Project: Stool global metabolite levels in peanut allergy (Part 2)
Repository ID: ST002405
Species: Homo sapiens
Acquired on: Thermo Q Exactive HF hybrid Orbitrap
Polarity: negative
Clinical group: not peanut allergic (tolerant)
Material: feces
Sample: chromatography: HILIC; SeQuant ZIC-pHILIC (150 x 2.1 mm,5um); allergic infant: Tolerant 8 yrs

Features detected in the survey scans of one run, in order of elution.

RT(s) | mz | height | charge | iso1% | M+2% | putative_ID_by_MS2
436 | 106.0414 | 1.9e6 | - | - | - |
437 | 151.0392 | 3.1e7 | 1 | 8 | - |
437 | 161.0448 | 4.4e6 | 1 | 4 | - |
437 | 414.6682 | 4.2e5 | - | - | - |
439 | 205.0350 | 2.0e6 | 1 | 4 | - |
439 | 165.0220 | 3.4e5 | - | - | - |
440 | 149.0814 | 5.7e5 | 1 | 3 | - |
440 | 244.1301 | 3.4e5 | - | - | - |
440 | 151.0724 | 3.1e5 | - | - | - |
440 | 151.0052 | 3.1e5 | 1 | 9 | - |
441 | 253.1193 | 9.3e5 | 1 | 11 | - |
441 | 305.0878 | 7.2e5 | 1 | 10 | - |
443 | 138.0496 | 1.1e6 | - | - | - |
444 | 277.1082 | 6.9e5 | - | - | - |
444 | 276.7814 | 5.4e5 | - | - | - |
450 | 180.0523 | 9.8e5 | 1 | 4 | - |
450 | 174.0766 | 3.1e5 | - | - | - |
450 | 358.1983 | 3.1e5 | - | - | - |
453 | 363.0807 | 6.2e5 | 1 | 10 | - |
453 | 135.0114 | 4.3e5 | - | - | - |
454 | 181.0362 | 1.1e7 | 1 | 4 | - |
454 | 244.0323 | 2.4e6 | 1 | 3 | 1 |
457 | 204.0874 | 1.2e6 | 1 | 5 | - |
457 | 267.0833 | 3.1e5 | - | - | - |
458 | 193.0713 | 8.6e5 | 1 | 5 | - |
460 | 130.0864 | 1.6e7 | 1 | 5 | - |
460 | 184.0722 | 4.2e6 | 1 | 4 | - |
460 | 137.1037 | 8.2e5 | - | - | - |
461 | 237.0766 | 1.0e6 | 1 | 7 | - |
464 | 128.0344 | 2.3e6 | 1 | 3 | - |
464 | 133.0498 | 4.7e5 | - | - | - |
466 | 206.0453 | 3.3e6 | 1 | 7 | - |
466 | 155.0090 | 2.9e6 | 1 | 2 | - |
466 | 111.0190 | 6.6e5 | - | - | - |
466 | 197.0676 | 3.2e5 | - | - | - |
467 | 265.0678 | 2.4e6 | 1 | 7 | 26 |
467 | 100.0518 | 4.3e5 | - | - | - |
469 | 139.0503 | 5.7e6 | 1 | 3 | - |
469 | 165.0411 | 7.6e5 | 1 | 6 | - |
469 | 202.0212 | 6.7e5 | - | - | - |
469 | 230.1142 | 3.1e5 | - | - | - |
469 | 358.0891 | 2.9e5 | - | - | - |
470 | 202.1236 | 1.9e6 | - | - | - |
470 | 137.0236 | 1.7e6 | 1 | 7 | 4 |
470 | 297.1091 | 2.9e5 | - | - | - |
472 | 201.1130 | 8.5e5 | 1 | 13 | - |
474 | 405.1516 | 1.9e7 | 1 | 13 | 2 | C16H25N2O10-
476 | 202.0717 | 2.0e8 | 1 | 9 | 1 |
476 | 161.0448 | 2.1e6 | 1 | 5 | - |
476 | 224.0537 | 7.2e5 | 1 | 5 | - |
476 | 203.0693 | 4.6e5 | - | - | - |
478 | 305.0702 | 1.8e7 | 1 | 9 | 2 |
478 | 202.1247 | 1.3e6 | 1 | 13 | - |
478 | 128.0708 | 8.3e5 | - | - | - |
478 | 245.0488 | 5.9e5 | 1 | 11 | - |
478 | 153.0286 | 5.8e5 | 2 | 16 | - |
480 | 152.0305 | 1.8e7 | 2 | 10 | - |
480 | 163.0605 | 3.0e6 | 1 | 4 | - |
480 | 173.0926 | 5.6e5 | 1 | 7 | - |
480 | 199.0975 | 3.9e5 | - | - | - |
480 | 187.0720 | 3.3e5 | - | - | - |
482 | 342.0865 | 5.2e6 | 1 | 8 | 3 |
482 | 138.9771 | 3.4e5 | - | - | - |
483 | 139.0061 | 3.7e7 | 1 | 2 | 4 |
483 | 137.1038 | 8.6e5 | - | - | - |
483 | 202.0200 | 7.7e5 | - | - | - |
485 | 138.9762 | 4.3e5 | - | - | - |
487 | 139.0354 | 3.7e5 | - | - | - |
491 | 225.0767 | 3.4e6 | 1 | 7 | - |
493 | 137.0350 | 3.5e5 | - | - | - |
495 | 116.0707 | 8.9e6 | 1 | 2 | - |
495 | 148.0429 | 5.0e6 | - | - | - |
495 | 159.0768 | 2.6e6 | 1 | 5 | - |
495 | 154.0570 | 4.6e5 | - | - | - |
496 | 124.9904 | 6.2e6 | 1 | 1 | 2 |
496 | 189.0400 | 5.3e6 | 1 | 5 | 1 |
500 | 203.0822 | 1.1e6 | 1 | 7 | - |
500 | 189.0765 | 4.1e5 | 1 | 7 | - |
502 | 185.0216 | 2.3e6 | 1 | 2 | - |
502 | 217.1078 | 5.2e5 | 1 | 8 | - |
502 | 287.1250 | 2.9e5 | 1 | 13 | - |
506 | 172.0068 | 2.5e7 | 1 | 6 | 4 |
506 | 179.0555 | 2.5e6 | 1 | 3 | - |
506 | 155.0455 | 1.9e6 | 1 | 3 | - |
506 | 174.0766 | 4.3e5 | 1 | 7 | - |
506 | 253.0928 | 3.7e5 | 1 | 10 | - |
507 | 260.0776 | 1.1e6 | 1 | 8 | - |
512 | 189.0876 | 7.2e5 | - | - | - |
512 | 241.1080 | 6.1e5 | - | - | - |
513 | 170.9963 | 6.8e6 | - | - | - |
513 | 280.0287 | 6.3e6 | 1 | 8 | 2 |
513 | 75.0077 | 9.0e5 | - | - | - |
516 | 181.0501 | 1.4e6 | 1 | 6 | - |
517 | 151.0254 | 6.2e6 | 1 | 3 | - |
518 | 147.0292 | 7.5e5 | 1 | 3 | - |
521 | 187.0972 | 9.8e5 | 1 | 5 | - |
521 | 214.0830 | 3.9e5 | 1 | 7 | - |
522 | 93.0440 | 3.8e5 | - | - | - |
524 | 305.0878 | 3.8e5 | - | - | - |
528 | 153.0385 | 5.3e5 | - | - | - |
529 | 219.0984 | 3.1e5 | 1 | 7 | - |
531 | 175.0719 | 9.5e5 | 1 | 3 | - |
532 | 177.0400 | 9.2e5 | 1 | 4 | - |
532 | 197.0122 | 5.3e5 | 1 | 3 | 3 |
534 | 93.0335 | 3.2e5 | - | - | - |
534 | 187.0357 | 3.1e5 | 1 | 6 | - |
540 | 163.0605 | 7.5e6 | 1 | 5 | - |
540 | 217.1079 | 3.2e5 | 1 | 9 | - |
542 | 128.0709 | 4.5e5 | 1 | 4 | - |
548 | 116.0707 | 6.6e6 | 1 | 3 | - |
550 | 122.0846 | 4.8e5 | - | - | - |
550 | 144.0660 | 4.2e5 | - | - | - |
551 | 227.0229 | 1.4e6 | 1 | 4 | 2 |
551 | 161.0450 | 5.1e5 | 1 | 7 | - |
551 | 216.0875 | 3.8e5 | 1 | 8 | - |
553 | 105.0183 | 7.1e6 | 1 | 1 | - |
553 | 290.0884 | 6.3e6 | 1 | 8 | 1 |
554 | 149.0447 | 1.0e7 | 1 | 3 | 1 |
554 | 178.0339 | 2.1e6 | - | - | - |
554 | 357.0763 | 1.0e6 | 1 | 11 | - |
554 | 155.0014 | 3.0e5 | - | - | - |
555 | 159.0655 | 4.8e6 | 1 | 5 | - |
555 | 259.1300 | 1.8e6 | 1 | 8 | - |
557 | 165.0400 | 3.0e5 | - | - | - |
565 | 251.0773 | 1.9e6 | 1 | 5 | 1 |
565 | 114.0551 | 1.5e6 | 1 | 2 | - |
565 | 216.0986 | 3.9e5 | - | - | - |
570 | 170.9963 | 1.1e6 | 1 | 2 | 3 |
570 | 190.0717 | 8.5e5 | 1 | 4 | - |
572 | 168.0773 | 8.3e5 | 1 | 4 | - |
572 | 244.0938 | 4.4e5 | - | - | - |
572 | 132.0295 | 3.5e5 | - | - | - |
573 | 179.0556 | 2.0e6 | - | - | - |
573 | 243.1238 | 1.6e6 | 1 | 7 | - | C12H19O5-
573 | 121.0573 | 4.3e5 | - | - | - |
573 | 205.0826 | 3.4e5 | 1 | 6 | - |
575 | 180.0660 | 7.6e6 | 1 | 7 | - |
575 | 190.0934 | 6.6e5 | - | - | - |
576 | 200.0673 | 7.3e5 | 1 | 6 | - |
578 | 135.0291 | 6.2e5 | - | - | - |
579 | 175.0606 | 1.4e7 | 1 | 6 | - |
579 | 202.0717 | 2.5e6 | 1 | 5 | - |
581 | 254.0670 | 9.2e5 | 1 | 7 | - |
582 | 173.0815 | 6.1e5 | 1 | 5 | - |
582 | 245.1141 | 4.3e5 | 1 | 9 | 4 | Val-Glu, C10H18N2O5 [M-H]-
582 | 253.0928 | 3.1e5 | 1 | 9 | - |
582 | 122.0239 | 3.0e5 | - | - | - |
586 | 167.0204 | 2.7e6 | 1 | 3 | - |
595 | 190.0717 | 3.3e5 | 1 | 6 | - |
596 | 165.0398 | 3.1e6 | 1 | 3 | 1 |
596 | 258.1823 | 3.1e5 | 1 | 11 | - |
598 | 191.0557 | 9.1e5 | 1 | 5 | - |
598 | 158.1180 | 6.6e5 | 1 | 5 | - |
598 | 99.0441 | 2.9e5 | - | - | - |
599 | 220.1189 | 2.5e6 | 1 | 6 | - |
599 | 188.0560 | 7.2e5 | 1 | 5 | - |
601 | 145.0612 | 3.1e5 | - | - | - |
603 | 164.0381 | 7.5e5 | - | - | - |
603 | 173.0926 | 7.0e5 | 1 | 4 | - |
603 | 172.0610 | 5.1e5 | 1 | 4 | - |
607 | 179.0555 | 3.3e6 | 1 | 4 | 1 |
607 | 134.8939 | 3.1e5 | - | - | - |
608 | 323.0986 | 4.0e6 | - | - | - |
608 | 215.0325 | 1.0e6 | - | - | - |
608 | 244.0938 | 7.2e5 | - | - | - |
610 | 197.8075 | 1.2e6 | - | - | - |
610 | 195.8105 | 8.5e5 | - | - | - |
610 | 199.8047 | 4.7e5 | - | - | - |
612 | 324.1017 | 3.1e5 | - | - | - |
614 | 96.9687 | 7.8e6 | 1 | 0 | 37 |
614 | 359.0753 | 2.0e6 | 1 | 9 | 23 |
614 | 102.0550 | 4.8e5 | - | - | - |
614 | 287.0540 | 4.2e5 | 1 | 10 | 28 |
614 | 216.0331 | 2.9e5 | 1 | 9 | 6 |
615 | 202.0717 | 2.8e6 | 1 | 5 | - |
615 | 216.0875 | 5.6e5 | 1 | 6 | - |
617 | 138.0187 | 5.7e6 | 1 | 4 | - |
617 | 221.0663 | 2.9e5 | - | - | - |
621 | 274.1047 | 2.3e6 | 1 | 7 | - | C10H16N3O6-
621 | 230.0669 | 8.5e5 | 1 | 5 | - |
622 | 245.1143 | 1.7e6 | 1 | 5 | - | Val-Glu, C10H18N2O5 [M-H]-
625 | 189.0764 | 1.8e6 | 1 | 4 | - |
629 | 308.0988 | 5.7e5 | 1 | 9 | - |
631 | 100.9846 | 7.6e5 | - | - | - |
632 | 130.0865 | 3.5e5 | 1 | 6 | - |
637 | 239.1149 | 1.7e6 | 1 | 6 | - | Anserine, C10H16N4O3 [M-H]-
639 | 102.0550 | 7.9e5 | 1 | 2 | - |
639 | 187.0608 | 3.4e5 | - | - | - |
639 | 176.0560 | 3.1e5 | 1 | 6 | - |
643 | 203.1033 | 7.3e5 | 1 | 5 | - |
644 | 165.0398 | 1.4e6 | 1 | 3 | - |
647 | 188.0559 | 4.0e6 | 1 | 4 | 1 |
648 | 181.0283 | 5.9e5 | 1 | 3 | 3 |
650 | 255.0720 | 5.8e5 | 1 | 6 | - |
650 | 231.0984 | 5.8e5 | 1 | 7 | - |
650 | 189.0764 | 4.4e5 | - | - | - |
653 | 258.0619 | 6.4e6 | 1 | 7 | 1 |
653 | 242.0516 | 1.5e6 | 1 | 4 | - |
653 | 200.0560 | 8.1e5 | 1 | 7 | - |
653 | 298.1142 | 6.1e5 | 1 | 9 | - |
653 | 196.0610 | 5.0e5 | 1 | 7 | - |
654 | 118.0499 | 2.8e6 | 1 | 2 | - |
654 | 254.0669 | 1.3e6 | - | - | - |
654 | 202.0716 | 9.0e5 | - | - | - |
658 | 154.0613 | 3.1e6 | 1 | 3 | - |
660 | 163.0728 | 8.1e5 | - | - | - |
660 | 131.0341 | 4.9e5 | - | - | - |
663 | 195.0505 | 5.2e6 | 1 | 4 | 1 |
664 | 161.0447 | 7.3e6 | 1 | 4 | 1 |
664 | 189.0623 | 3.7e5 | - | - | - |
667 | 165.0185 | 7.8e6 | 1 | 6 | 1 |
667 | 237.0614 | 7.0e5 | 1 | 8 | - |
667 | 121.0286 | 6.5e5 | - | - | - |
667 | 122.5032 | 3.5e5 | - | - | - |
669 | 305.1352 | 6.5e5 | 1 | 11 | - |
671 | 122.0015 | 6.8e6 | 1 | 1 | - |
671 | 196.0280 | 2.9e5 | - | - | - |
672 | 245.0124 | 2.0e7 | 1 | 8 | 3 |
672 | 88.0393 | 5.4e6 | 1 | 2 | - |
674 | 359.1195 | 6.6e5 | 1 | 12 | - |
674 | 205.0349 | 3.9e5 | - | - | - |
676 | 227.1147 | 2.5e6 | 1 | 6 | - |
676 | 193.0348 | 1.2e6 | 1 | 6 | - |
676 | 101.0233 | 1.1e6 | - | - | - |
676 | 119.0341 | 6.3e5 | - | - | - |
676 | 143.0342 | 5.2e5 | - | - | - |
677 | 179.0555 | 5.0e6 | 1 | 3 | 1 |
677 | 113.0234 | 1.7e6 | 1 | 3 | - |
677 | 200.0560 | 1.1e6 | 1 | 6 | - |
677 | 71.0127 | 1.0e6 | - | - | - |
677 | 175.0607 | 5.7e5 | 1 | 7 | - |
680 | 216.0510 | 1.6e6 | 1 | 5 | - |
680 | 466.1233 | 3.8e5 | 1 | 15 | - |
680 | 448.1127 | 3.4e5 | 1 | 19 | 4 |
682 | 304.0708 | 1.9e6 | 1 | 6 | 4 |
683 | 188.0559 | 2.4e7 | 1 | 6 | 1 |
683 | 145.0499 | 7.9e5 | - | - | - |
686 | 124.0063 | 4.2e7 | 1 | 1 | 4 |
686 | 249.0219 | 1.8e6 | 1 | 3 | 7 |
686 | 101.0234 | 3.9e5 | - | - | - |
688 | 180.0296 | 7.1e5 | 1 | 8 | - |
688 | 144.0659 | 4.3e5 | - | - | - |
688 | 218.0665 | 3.8e5 | 1 | 9 | - |
692 | 145.0610 | 3.6e6 | 1 | 2 | - |
693 | 187.1084 | 8.8e5 | 1 | 7 | - |
694 | 223.1084 | 8.8e5 | 1 | 10 | - |
697 | 177.0398 | 5.0e6 | 1 | 4 | 1 |
697 | 128.0345 | 3.3e5 | - | - | - |
700 | 200.0559 | 1.7e6 | 1 | 6 | - |
700 | 131.0453 | 3.0e5 | - | - | - |
701 | 246.0440 | 1.4e6 | 1 | 8 | - |
701 | 146.0778 | 3.4e5 | - | - | - |
702 | 240.0512 | 5.5e6 | 1 | 7 | 1 |
702 | 146.0127 | 6.2e5 | 1 | 5 | - |
704 | 78.9579 | 1.1e6 | - | - | - |
704 | 258.0382 | 3.8e5 | 1 | 4 | - |
705 | 146.0450 | 5.6e7 | 1 | 5 | - |
705 | 110.9842 | 7.7e6 | 1 | 0 | - |
705 | 102.0550 | 1.0e6 | - | - | - |
705 | 128.0344 | 8.8e5 | 1 | 4 | - |
705 | 152.0589 | 8.1e5 | - | - | - |
707 | 131.0340 | 5.4e6 | 1 | 3 | - |
707 | 168.0272 | 1.3e6 | 1 | 3 | - |
707 | 274.1044 | 2.9e5 | 1 | 13 | 29 |
708 | 88.0393 | 4.1e6 | 1 | 2 | - |
708 | 191.0555 | 5.5e5 | 1 | 8 | - |
709 | 174.0401 | 4.1e7 | 1 | 6 | 1 |
709 | 130.0502 | 4.9e5 | - | - | - |
711 | 174.0825 | 3.6e5 | 2 | 16 | - |
711 | 173.9994 | 3.6e5 | 1 | 4 | - |
714 | 186.0402 | 9.7e6 | 1 | 4 | 1 |
714 | 181.0137 | 3.0e5 | 1 | 5 | - |
718 | 187.0243 | 1.8e6 | 1 | 7 | - |
718 | 116.0708 | 8.5e5 | 1 | 5 | - |
718 | 132.0022 | 3.8e5 | - | - | - |
720 | 147.0290 | 1.6e7 | 1 | 4 | 1 |
720 | 132.0563 | 4.2e5 | - | - | - |
721 | 132.0293 | 3.5e7 | 1 | 4 | - |
721 | 265.0566 | 2.1e6 | 1 | 6 | 2 |
721 | 137.0399 | 7.0e5 | - | - | - |
721 | 154.0115 | 6.4e5 | - | - | - |
726 | 474.1466 | 1.2e6 | 1 | 13 | - |
726 | 74.0236 | 3.4e5 | - | - | - |
729 | 104.0342 | 1.5e6 | - | - | - |
729 | 214.0482 | 3.3e5 | 1 | 5 | - |
730 | 341.1091 | 5.3e6 | 1 | 9 | - |
732 | 211.0245 | 1.7e6 | 1 | 5 | - |
732 | 217.0827 | 1.0e6 | 1 | 5 | - |
736 | 247.0934 | 5.9e5 | 1 | 7 | - |
736 | 304.0674 | 4.7e5 | - | - | - |
737 | 253.0564 | 6.0e5 | 1 | 8 | - |
739 | 131.0816 | 2.6e6 | 1 | 2 | - |
740 | 174.0878 | 1.3e7 | 1 | 5 | - |
740 | 257.1254 | 4.8e5 | 1 | 9 | - |
742 | 516.2046 | 3.7e5 | 1 | 17 | - |
743 | 117.0183 | 2.4e7 | 1 | 3 | - |
744 | 147.0290 | 1.7e7 | 1 | 4 | 1 |
744 | 129.0185 | 6.6e5 | 1 | 3 | - |
746 | 489.1462 | 3.7e5 | - | - | - |
747 | 175.0242 | 1.4e6 | 1 | 4 | - |
750 | 161.0448 | 3.2e6 | 1 | 4 | 1 |
750 | 179.0555 | 9.8e5 | 1 | 4 | - |
750 | 166.0140 | 8.6e5 | - | - | - |
750 | 221.0664 | 6.1e5 | - | - | - |
751 | 122.0237 | 2.0e6 | 1 | 3 | - |
751 | 101.0234 | 3.3e5 | - | - | - |
754 | 404.1045 | 3.6e5 | 1 | 16 | 3 |
762 | 177.0398 | 2.2e6 | - | - | - |
762 | 145.0136 | 3.7e5 | 1 | 3 | - |
766 | 305.0339 | 2.1e6 | 1 | 7 | 2 |
766 | 152.0125 | 4.9e5 | - | - | - |
766 | 128.0168 | 3.1e5 | - | - | - |
767 | 232.0284 | 4.5e6 | 1 | 6 | 2 |
767 | 116.0166 | 7.0e5 | - | - | - |
777 | 103.0026 | 2.1e7 | 1 | 3 | - |
781 | 148.9907 | 2.9e5 | - | - | - |
786 | 163.0242 | 3.7e5 | 1 | 4 | - |
788 | 175.0242 | 9.7e5 | 1 | 3 | - |
790 | 503.1619 | 6.6e5 | 1 | 17 | 4 |
790 | 190.0352 | 2.9e5 | 1 | 6 | - |
791 | 133.0133 | 2.0e7 | 1 | 4 | 1 |
793 | 115.0027 | 7.4e5 | 1 | 2 | - |
803 | 193.0349 | 1.7e6 | 1 | 4 | 1 |
812 | 245.1255 | 1.1e6 | 1 | 5 | 6 |
818 | 305.0338 | 3.9e5 | 1 | 10 | - |
819 | 182.9964 | 3.6e5 | - | - | - |
827 | 317.1468 | 6.0e6 | 1 | 11 | 1 | C12H21N4O6-
833 | 175.0354 | 5.1e5 | 1 | 3 | 4 |
836 | 213.0072 | 1.1e6 | 1 | 3 | 2 |
837 | 333.1416 | 3.8e5 | 1 | 9 | - |
838 | 101.0597 | 3.3e5 | - | - | - |
852 | 230.9967 | 1.9e6 | 1 | 5 | 2 |
860 | 333.1416 | 2.9e5 | 1 | 11 | 2 |
863 | 96.9686 | 3.4e5 | - | - | - |
864 | 261.0076 | 1.6e6 | 1 | 6 | 3 |
866 | 93.0335 | 3.9e5 | - | - | - |
890 | 259.0128 | 3.6e5 | 1 | 6 | - |
891 | 88.9869 | 7.1e6 | 1 | 1 | - |
895 | 96.9416 | 3.9e5 | - | - | - |
896 | 84.0080 | 8.6e5 | 1 | 2 | - |
898 | 96.9590 | 3.2e7 | 1 | 0 | 4 |
898 | 194.9269 | 2.2e7 | 1 | 0 | 9 |
900 | 138.9697 | 3.5e6 | 1 | 1 | 2 |
900 | 118.9410 | 8.8e5 | - | - | - |
900 | 216.9090 | 7.5e5 | - | - | - |
904 | 335.1572 | 4.0e5 | - | - | - |
906 | 216.9808 | 7.1e5 | 1 | 6 | - |
906 | 173.0086 | 5.5e5 | 1 | 5 | - |
908 | 191.0192 | 6.9e6 | 1 | 5 | 1 |
920 | 175.0241 | 1.8e7 | 1 | 7 | 1 |
920 | 157.0134 | 9.8e5 | 1 | 3 | - |
950 | 129.1024 | 4.0e5 | - | - | - |
965 | 246.9917 | 1.6e6 | 1 | 5 | 2 |
1048 | 161.0923 | 1.0e6 | 1 | 3 | - |
1053 | 131.0816 | 6.5e5 | 1 | 2 | - |
1062 | 159.4809 | 2.9e5 | - | - | - |
1063 | 158.4829 | 4.2e6 | 1 | 1 | - |
1063 | 158.9847 | 3.8e5 | - | - | - |
1157 | 146.9651 | 7.6e5 | - | - | - |
1159 | 145.0973 | 1.1e7 | 1 | 6 | - |
1222 | 173.1037 | 3.1e6 | 1 | 4 | - |
1226 | 183.1121 | 4.5e5 | - | - | - |
1483 | 90.9703 | 1.0e6 | - | - | - |
1575 | 80.0106 | 7.2e5 | - | - | - |
1578 | 96.9872 | 3.9e5 | - | - | - |
1579 | 100.9845 | 1.2e7 | 1 | 1 | - |
1579 | 122.9665 | 4.6e6 | 1 | 1 | - |
1579 | 272.9215 | 4.6e5 | - | - | - |
1579 | 156.9424 | 3.2e5 | - | - | - |
1580 | 144.9745 | 6.2e6 | 1 | 1 | 1 |
1580 | 166.9566 | 5.7e6 | 1 | 1 | 1 |
1580 | 188.9387 | 4.6e6 | 1 | 1 | 1 |
1580 | 162.9592 | 3.7e6 | 1 | 1 | 1 |
1580 | 184.9673 | 2.8e6 | - | - | - |
1580 | 228.9315 | 2.5e6 | 1 | 1 | 1 |
1580 | 294.9034 | 9.1e5 | 1 | 3 | - |
1580 | 400.8676 | 6.2e5 | 1 | 4 | - |
1580 | 334.8960 | 4.2e5 | 1 | 5 | 14 |
1582 | 206.9494 | 5.0e5 | - | - | - |
1582 | 140.9773 | 4.7e5 | - | - | - |
1631 | 94.9918 | 5.2e5 | - | - | - |
1649 | 182.9307 | 1.4e6 | 1 | 1 | - |
1651 | 138.9406 | 8.6e5 | - | - | - |
1658 | 141.9729 | 3.4e5 | 1 | 2 | - |
1658 | 177.9308 | 3.1e5 | - | - | - |
1660 | 156.9129 | 3.1e5 | - | - | - |
1662 | 160.9486 | 2.2e7 | - | - | - |
1662 | 198.9048 | 9.9e6 | 1 | 2 | 12 |
1662 | 236.8609 | 8.4e6 | 1 | 2 | 17 |
1662 | 154.9146 | 3.5e6 | - | - | - |
1662 | 260.9056 | 3.3e6 | 1 | 3 | 11 |
1662 | 72.9686 | 2.8e6 | - | - | - |
1662 | 336.8175 | 2.1e6 | 1 | 3 | 21 |
1662 | 298.8615 | 2.0e6 | 1 | 3 | 15 |
1662 | 162.9467 | 1.5e6 | 1 | 2 | - |
1662 | 216.9154 | 8.5e5 | 1 | 3 | 12 |
1662 | 398.8177 | 6.6e5 | 1 | 5 | 26 |
1662 | 436.7734 | 6.5e5 | - | - | - |
1662 | 292.8275 | 5.3e5 | - | - | - |
1662 | 320.8432 | 3.7e5 | - | - | - |
1662 | 360.8617 | 3.3e5 | - | - | - |
1662 | 374.7729 | 3.1e5 | - | - | - |
1663 | 116.9585 | 2.1e7 | 1 | 0 | 6 |
1663 | 139.9746 | 7.7e6 | 1 | 2 | - |
1663 | 95.9846 | 4.4e6 | - | - | - |
1663 | 220.8869 | 1.8e6 | - | - | - |
1663 | 254.8715 | 3.1e5 | - | - | - |
1665 | 161.9520 | 3.0e5 | - | - | - |
1671 | 172.9164 | 3.0e5 | - | - | - |
